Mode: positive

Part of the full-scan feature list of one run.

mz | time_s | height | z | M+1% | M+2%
524.506 | 1068 | 6.6e1 | - | - | -
647.618 | 1068 | 5.8e1 | - | - | -
615.553 | 1068 | 4.5e1 | - | - | -
601.546 | 1068 | 4.1e1 | - | - | -
689.659 | 1068 | 3.4e1 | - | - | -
103.504 | 1069 | 6.9e1 | - | - | -
107.961 | 1069 | 6.8e1 | - | - | -
104.504 | 1069 | 3.7e1 | - | - | -
180.961 | 1069 | 2.7e1 | - | - | -
408.790 | 1070 | 5.7e1 | - | - | -
108.962 | 1070 | 3.1e1 | - | - | -
259.876 | 1070 | 5.8e1 | - | - | -
183.960 | 1070 | 4.8e1 | - | - | -
391.783 | 1070 | 3.7e1 | - | - | -
195.989 | 1070 | 2.1e1 | - | - | -
420.781 | 1071 | 5.0e1 | - | - | -
165.984 | 1072 | 5.8e1 | - | - | -
110.521 | 1072 | 3.5e1 | - | - | -
213.888 | 1072 | 6.8e1 | - | - | -
254.911 | 1073 | 4.4e1 | - | - | -
594.650 | 1073 | 1.7e1 | - | - | -
133.927 | 1073 | 7.0e1 | - | - | -
174.956 | 1074 | 4.5e1 | - | - | -
456.759 | 1074 | 2.0e1 | - | - | -
156.964 | 1074 | 6.4e1 | - | - | -
115.964 | 1075 | 4.0e1 | - | - | -
125.965 | 1075 | 2.6e1 | - | - | -
375.796 | 1075 | 2.5e1 | - | - | -
163.988 | 1075 | 2.4e1 | - | - | -
109.019 | 1075 | 1.7e1 | - | - | -
127.451 | 1075 | 1.2e1 | - | - | -
408.781 | 1075 | 5.8e1 | - | - | -
140.956 | 1075 | 3.9e1 | - | - | -
117.936 | 1075 | 3.8e1 | - | - | -
126.966 | 1075 | 3.6e1 | - | - | -
262.856 | 1075 | 3.4e1 | - | - | -
158.005 | 1075 | 2.1e1 | - | - | -
122.962 | 1075 | 1.7e1 | - | - | -
490.797 | 1075 | 1.4e1 | - | - | -
169.976 | 1076 | 6.8e1 | - | - | -
171.992 | 1076 | 6.7e1 | - | - | -
139.967 | 1076 | 6.0e1 | - | - | -
143.961 | 1076 | 4.6e1 | - | - | -
363.790 | 1076 | 3.6e1 | - | - | -
260.877 | 1076 | 3.1e1 | - | - | -
127.454 | 1076 | 1.4e1 | - | - | -
151.950 | 1076 | 2.8e1 | - | - | -
110.518 | 1077 | 3.7e1 | - | - | -
459.748 | 1077 | 2.0e1 | - | - | -
422.770 | 1077 | 1.8e1 | - | - | -
500.777 | 1077 | 1.8e1 | - | - | -
147.965 | 1077 | 7.1e1 | - | - | -
338.839 | 1077 | 6.0e1 | - | - | -
195.915 | 1077 | 2.1e1 | - | - | -
210.924 | 1078 | 5.9e1 | - | - | -
146.976 | 1078 | 3.2e1 | - | - | -
133.968 | 1078 | 2.2e1 | - | - | -
103.955 | 1078 | 1.8e1 | - | - | -
421.789 | 1078 | 1.3e1 | - | - | -
700.604 | 1078 | 1.1e1 | - | - | -
185.963 | 1078 | 4.6e1 | - | - | -
145.927 | 1078 | 3.7e1 | - | - | -
172.960 | 1078 | 3.5e1 | - | - | -
117.932 | 1078 | 2.6e1 | - | - | -
134.470 | 1078 | 2.6e1 | - | - | -
125.470 | 1078 | 2.2e1 | - | - | -
165.983 | 1078 | 1.7e1 | - | - | -
194.919 | 1078 | 1.6e1 | - | - | -
426.857 | 1079 | 1.8e1 | - | - | -
547.749 | 1079 | 1.7e1 | - | - | -
484.791 | 1079 | 1.5e1 | - | - | -
199.986 | 1079 | 1.9e1 | - | - | -
155.987 | 1079 | 1.8e1 | - | - | -
579.673 | 1079 | 1.8e1 | - | - | -
145.976 | 1079 | 1.3e1 | - | - | -
440.759 | 1079 | 1.2e1 | - | - | -
386.831 | 1080 | 5.0e1 | - | - | -
223.906 | 1080 | 3.3e1 | - | - | -
236.946 | 1080 | 3.2e1 | - | - | -
562.661 | 1080 | 2.2e1 | - | - | -
191.923 | 1080 | 1.9e1 | - | - | -
543.678 | 1080 | 1.3e1 | - | - | -
223.910 | 1080 | 2.7e1 | - | - | -
309.835 | 1080 | 2.6e1 | - | - | -
249.387 | 1080 | 2.3e1 | - | - | -
459.736 | 1080 | 1.7e1 | - | - | -
577.680 | 1080 | 1.3e1 | - | - | -
174.950 | 1080 | 1.1e1 | - | - | -
139.967 | 1081 | 6.5e1 | - | - | -
350.863 | 1081 | 3.0e1 | - | - | -
310.846 | 1081 | 5.1e1 | - | - | -
174.455 | 1081 | 1.3e1 | - | - | -
165.446 | 1082 | 4.4e1 | - | - | -
309.841 | 1082 | 3.4e1 | - | - | -
259.873 | 1082 | 2.8e1 | - | - | -
195.921 | 1082 | 1.6e1 | - | - | -
480.721 | 1082 | 1.1e1 | - | - | -
414.740 | 1082 | 5.9e1 | - | - | -
276.891 | 1082 | 1.5e1 | - | - | -
166.446 | 1082 | 1.3e1 | - | - | -
503.754 | 1083 | 1.6e1 | - | - | -
133.972 | 1083 | 1.6e1 | - | - | -
275.885 | 1083 | 3.0e1 | - | - | -
241.389 | 1083 | 1.5e1 | - | - | -
180.991 | 1083 | 1.2e1 | - | - | -
355.824 | 1083 | 1.1e1 | - | - | -
143.961 | 1084 | 3.3e1 | - | - | -
131.928 | 1084 | 1.7e1 | - | - | -
317.341 | 1084 | 1.3e1 | - | - | -
697.598 | 1084 | 1.2e1 | - | - | -
287.887 | 1085 | 5.6e1 | - | - | -
408.786 | 1085 | 2.8e1 | - | - | -
263.858 | 1085 | 2.5e1 | - | - | -
383.831 | 1085 | 1.2e1 | - | - | -
529.725 | 1085 | 1.2e1 | - | - | -
293.846 | 1086 | 5.2e1 | - | - | -
117.933 | 1086 | 2.3e1 | - | - | -
211.925 | 1086 | 1.1e1 | - | - | -
334.867 | 1086 | 6.5e1 | - | - | -
414.747 | 1086 | 4.7e1 | - | - | -
415.744 | 1086 | 3.0e1 | - | - | -
112.017 | 1086 | 1.8e1 | - | - | -
560.650 | 1086 | 1.5e1 | - | - | -
203.397 | 1086 | 1.3e1 | - | - | -
140.954 | 1087 | 2.4e1 | - | - | -
125.964 | 1087 | 1.3e1 | - | - | -
134.475 | 1087 | 1.1e1 | - | - | -
453.786 | 1087 | 2.1e1 | - | - | -
247.875 | 1087 | 1.6e1 | - | - | -
159.968 | 1088 | 5.8e1 | - | - | -
410.778 | 1088 | 3.0e1 | - | - | -
149.948 | 1088 | 2.6e1 | - | - | -
144.978 | 1088 | 1.9e1 | - | - | -
165.448 | 1089 | 4.4e1 | - | - | -
117.959 | 1089 | 1.9e1 | - | - | -
151.947 | 1089 | 1.5e1 | - | - | -
115.967 | 1089 | 4.1e1 | - | - | -
408.777 | 1089 | 2.9e1 | - | - | -
338.845 | 1091 | 4.4e1 | - | - | -
304.881 | 1092 | 1.7e1 | - | - | -
145.928 | 1092 | 3.1e1 | - | - | -
303.876 | 1093 | 2.9e1 | - | - | -
408.792 | 1094 | 2.8e1 | - | - | -
262.849 | 1094 | 1.3e1 | - | - | -
182.976 | 1095 | 4.7e1 | - | - | -
311.854 | 1095 | 1.2e1 | - | - | -
259.881 | 1096 | 1.9e1 | - | - | -
111.985 | 1097 | 2.0e1 | - | - | -
246.865 | 1098 | 5.4e1 | - | - | -
159.966 | 1098 | 4.9e1 | - | - | -
111.017 | 1098 | 1.9e1 | - | - | -
363.797 | 1098 | 1.3e1 | - | - | -
149.951 | 1099 | 1.8e1 | - | - | -
186.957 | 1100 | 5.7e1 | - | - | -
117.935 | 1100 | 3.0e1 | - | - | -
338.842 | 1101 | 3.2e1 | - | - | -
111.968 | 1101 | 2.1e1 | - | - | -
262.858 | 1101 | 1.5e1 | - | - | -
135.947 | 1102 | 1.5e1 | - | - | -
303.888 | 1102 | 1.4e1 | - | - | -
117.938 | 1103 | 3.0e1 | - | - | -
145.930 | 1104 | 4.6e1 | - | - | -
146.936 | 1104 | 1.7e1 | - | - | -
154.969 | 1104 | 2.4e1 | - | - | -
112.956 | 1105 | 2.1e1 | - | - | -
262.863 | 1105 | 1.5e1 | - | - | -
287.887 | 1105 | 1.3e1 | - | - | -
234.944 | 1106 | 1.6e1 | - | - | -
139.962 | 1107 | 3.6e1 | - | - | -
263.861 | 1108 | 2.4e1 | - | - | -
146.938 | 1108 | 2.1e1 | - | - | -
258.884 | 1110 | 5.2e1 | - | - | -
310.853 | 1110 | 1.2e1 | - | - | -
130.966 | 1111 | 6.1e1 | - | - | -
246.863 | 1111 | 3.1e1 | - | - | -
111.971 | 1111 | 1.8e1 | - | - | -
258.887 | 1113 | 5.0e1 | - | - | -
193.918 | 1114 | 3.3e1 | - | - | -
408.783 | 1115 | 1.8e1 | - | - | -
414.741 | 1116 | 1.4e1 | - | - | -
186.956 | 1116 | 4.5e1 | - | - | -
145.935 | 1116 | 4.0e1 | - | - | -
193.923 | 1117 | 3.2e1 | - | - | -
118.942 | 1120 | 4.6e1 | - | - | -
117.935 | 1120 | 3.2e1 | - | - | -
142.962 | 1121 | 3.6e1 | - | - | -
139.963 | 1122 | 2.8e1 | - | - | -
135.946 | 1122 | 2.6e1 | - | - | -
142.959 | 1124 | 2.7e1 | - | - | -
159.969 | 1125 | 2.0e1 | - | - | -
146.936 | 1125 | 1.8e1 | - | - | -
107.948 | 1126 | 1.5e1 | - | - | -
193.922 | 1127 | 2.4e1 | - | - | -
128.950 | 1128 | 4.1e1 | - | - | -
159.967 | 1128 | 1.8e1 | - | - | -
186.960 | 1129 | 2.9e1 | - | - | -
146.942 | 1129 | 1.8e1 | - | - | -
117.932 | 1129 | 2.7e1 | - | - | -
246.860 | 1130 | 1.4e1 | - | - | -
107.952 | 1130 | 1.7e1 | - | - | -
117.939 | 1132 | 3.6e1 | - | - | -
258.883 | 1134 | 2.7e1 | - | - | -
100.934 | 1134 | 1.9e1 | - | - | -
143.960 | 1135 | 3.7e1 | - | - | -
142.962 | 1136 | 2.4e1 | - | - | -
142.958 | 1136 | 3.0e1 | - | - | -
246.856 | 1138 | 1.3e1 | - | - | -
145.930 | 1139 | 4.1e1 | - | - | -
128.951 | 1140 | 4.8e1 | - | - | -
154.965 | 1141 | 1.3e1 | - | - | -
263.863 | 1141 | 1.6e1 | - | - | -
186.956 | 1142 | 3.7e1 | - | - | -
117.934 | 1142 | 3.6e1 | - | - | -
139.965 | 1143 | 1.9e1 | - | - | -
139.960 | 1146 | 1.7e1 | - | - | -
117.936 | 1147 | 3.4e1 | - | - | -
186.953 | 1147 | 2.4e1 | - | - | -
135.942 | 1148 | 2.7e1 | - | - | -
146.935 | 1148 | 1.6e1 | - | - | -
107.950 | 1149 | 1.9e1 | - | - | -
135.946 | 1150 | 2.8e1 | - | - | -
100.934 | 1150 | 1.6e1 | - | - | -
142.959 | 1150 | 1.6e1 | - | - | -
118.944 | 1151 | 3.7e1 | - | - | -
163.936 | 1151 | 1.4e1 | - | - | -
159.960 | 1152 | 1.5e1 | - | - | -
100.930 | 1152 | 1.1e1 | - | - | -
114.958 | 1154 | 1.2e1 | - | - | -
142.959 | 1156 | 1.9e1 | - | - | -
130.968 | 1157 | 3.7e1 | - | - | -
146.934 | 1158 | 2.3e1 | - | - | -
163.941 | 1159 | 2.5e1 | - | - | -
117.935 | 1160 | 4.1e1 | - | - | -
145.931 | 1161 | 4.9e1 | - | - | -
186.953 | 1162 | 2.9e1 | - | - | -
159.961 | 1162 | 1.2e1 | - | - | -
107.948 | 1163 | 1.5e1 | - | - | -
408.791 | 1167 | 1.2e1 | - | - | -
142.967 | 1167 | 1.9e1 | - | - | -
